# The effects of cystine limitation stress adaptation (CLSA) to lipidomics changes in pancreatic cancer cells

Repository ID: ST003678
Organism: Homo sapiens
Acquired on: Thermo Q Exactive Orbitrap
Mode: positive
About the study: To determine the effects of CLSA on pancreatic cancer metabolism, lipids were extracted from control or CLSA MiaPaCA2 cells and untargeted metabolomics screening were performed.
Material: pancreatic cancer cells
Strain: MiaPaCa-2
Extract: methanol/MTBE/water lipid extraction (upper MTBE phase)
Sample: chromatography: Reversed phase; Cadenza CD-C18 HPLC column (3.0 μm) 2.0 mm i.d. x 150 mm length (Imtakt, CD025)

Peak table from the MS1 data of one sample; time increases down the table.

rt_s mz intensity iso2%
1437 314.232 5.1e5 -
1437 276.181 5.0e5 -
1437 720.591 4.7e5 -
1437 272.186 4.5e5 -
1437 762.596 4.1e5 -
1440 774.601 5.9e6 13
1440 674.608 3.4e6 -
1440 872.637 2.9e6 -
1440 762.636 1.9e6 -
1440 836.699 1.2e6 -
1440 215.128 5.8e5 -
1440 408.296 5.2e5 -
1440 882.694 4.9e5 -
1443 809.650 2.6e6 -
1443 856.678 2.3e6 18
1443 846.673 1.9e6 -
1443 624.592 1.9e6 -
1443 169.086 1.6e6 -
1443 648.592 1.5e6 -
1443 758.702 1.3e6 -
1443 217.107 1.0e6 -
1443 708.685 6.6e5 -
1443 193.143 5.1e5 -
1443 227.128 4.2e5 -
1443 163.133 4.1e5 -
1446 904.715 2.4e6 -
1446 827.701 1.5e6 -
1446 356.243 7.8e5 -
1446 447.315 5.4e5 -
1446 502.338 4.8e5 -
1446 550.359 4.3e5 -
1446 521.352 3.8e5 -
1450 640.624 5.9e6 -
1450 680.703 5.6e6 -
1450 581.550 5.2e6 -
1450 654.639 4.8e6 -
1450 652.672 4.5e6 -
1450 668.655 4.3e6 10
1450 666.687 3.5e6 -
1450 735.733 3.0e6 -
1450 944.710 2.2e6 -
1450 784.621 1.4e6 -
1450 693.687 1.2e6 -
1450 850.668 1.1e6 -
1450 830.662 1.1e6 -
1450 746.604 1.1e6 -
1450 563.539 9.1e5 -
1450 274.165 8.4e5 -
1450 660.630 6.8e5 -
1450 171.157 4.8e5 -
1450 449.294 4.7e5 -
1450 404.228 4.6e5 -
1450 360.202 4.4e5 -
1450 562.359 4.1e5 -
1450 391.252 4.0e5 -
1450 323.189 3.8e5 -
1453 666.603 5.5e6 15
1453 750.697 2.6e6 -
1453 596.597 1.9e6 -
1453 603.532 1.9e6 -
1453 708.651 9.6e5 -
1453 304.248 7.6e5 -
1453 330.191 5.1e5 -
1453 532.348 4.7e5 -
1453 141.091 4.1e5 -
1453 378.300 4.1e5 -
1453 255.159 3.8e5 -
1456 392.264 1.6e6 -
1456 232.154 1.0e6 -
1456 304.212 9.4e5 -
1456 156.175 8.0e5 -
1456 774.357 7.5e5 -
1456 522.328 7.5e5 -
1456 183.102 6.3e5 -
1456 184.206 6.0e5 -
1456 375.212 5.7e5 -
1456 244.227 4.7e5 -
1456 153.091 4.6e5 -
1456 276.144 4.3e5 -
1456 241.227 4.0e5 -
1456 422.326 3.7e5 -
1456 324.202 3.7e5 -
1459 809.491 5.0e6 -
1459 823.506 4.7e6 -
1459 829.686 2.5e6 -
1459 986.750 2.1e6 -
1459 364.233 1.9e6 -
1459 434.275 1.8e6 -
1459 213.232 1.6e6 -
1459 733.754 1.2e6 -
1459 450.270 8.4e5 -
1459 199.217 7.6e5 -
1459 168.175 7.5e5 -
1459 374.217 6.7e5 -
1459 335.189 6.4e5 -
1459 494.296 6.4e5 -
1459 745.621 6.2e5 -
1459 227.212 5.7e5 -
1459 226.228 5.6e5 -
1459 388.233 5.2e5 -
1459 154.142 4.9e5 -
1459 260.186 4.8e5 -
1459 212.212 4.6e5 -
1463 579.533 5.1e6 -
1463 684.650 4.8e6 -
1463 670.634 4.6e6 -
1463 982.276 3.3e6 -
1463 981.279 3.2e6 -
1463 980.277 3.0e6 -
1463 322.186 2.5e6 -
1463 376.233 2.4e6 -
1463 383.331 2.2e6 -
1463 632.634 2.1e6 -
1463 619.527 1.8e6 -
1463 346.222 1.7e6 -
1463 216.196 1.2e6 -
1463 341.304 1.1e6 -
1463 180.138 1.1e6 -
1463 418.243 1.1e6 -
1463 364.197 1.0e6 -
1463 227.248 9.2e5 -
1463 460.291 8.9e5 -
1463 272.149 8.8e5 -
1463 302.196 7.7e5 -
1463 320.170 7.6e5 -
1463 230.211 7.0e5 -
1463 328.248 6.6e5 -
1463 466.265 6.4e5 -
1463 405.268 6.3e5 -
1463 394.244 6.2e5 -
1463 182.190 6.1e5 -
1463 363.221 6.0e5 -
1463 289.164 3.5e5 -
1466 642.639 5.7e6 -
1466 800.652 3.3e6 -
1466 537.524 3.2e6 -
1466 846.621 2.5e6 -
1466 577.516 2.4e6 -
1466 313.273 2.0e6 -
1466 420.259 2.0e6 -
1466 392.228 1.5e6 -
1466 380.228 1.5e6 -
1466 332.207 1.4e6 -
1466 436.254 1.3e6 -
1466 234.134 1.1e6 -
1466 244.191 1.1e6 -
1466 452.249 1.0e6 -
1466 288.181 9.4e5 -
1466 1122.786 8.6e5 -
1466 308.207 7.7e5 -
1466 199.189 7.5e5 -
1466 492.280 6.0e5 -
1466 434.238 5.4e5 -
1466 241.264 5.1e5 -
1466 366.249 5.0e5 -
1469 608.598 3.7e6 -
1469 814.632 2.1e6 -
1469 709.718 1.3e6 -
1469 436.291 8.8e5 -
1469 316.212 8.6e5 -
1469 344.207 6.2e5 -
1469 358.222 5.8e5 -
1469 390.212 5.5e5 -
1469 319.194 5.4e5 -
1469 438.270 4.5e5 -
1469 692.619 4.0e5 -
1471 682.635 4.4e6 -
1471 710.666 3.5e6 -
1471 696.650 3.2e6 -
1471 645.543 2.0e6 -
1471 318.227 9.9e5 -
1471 400.269 8.5e5 -
1471 386.254 8.2e5 -
1471 605.547 7.2e5 -
1471 948.734 6.7e5 -
1471 436.342 4.1e5 -
1471 478.338 3.9e5 -
1475 854.698 3.3e6 14
1475 432.259 8.5e5 -
1475 404.301 6.6e5 -
1475 185.201 5.4e5 -
1475 504.317 5.0e5 -
1475 610.380 4.3e5 -
1475 328.212 4.2e5 -
1475 302.160 3.4e5 -
1478 418.280 4.4e6 -
1478 462.306 3.4e6 -
1478 406.280 2.8e6 -
1478 362.254 2.3e6 -
1478 774.637 2.1e6 -
1478 446.311 2.1e6 -
1478 390.285 2.0e6 -
1478 374.254 2.0e6 -
1478 390.249 1.8e6 -
1478 432.296 1.7e6 -
1478 358.259 1.1e6 -
1478 330.227 1.1e6 -
1478 334.222 1.0e6 -
1478 402.249 7.3e5 -
1478 490.338 7.2e5 -
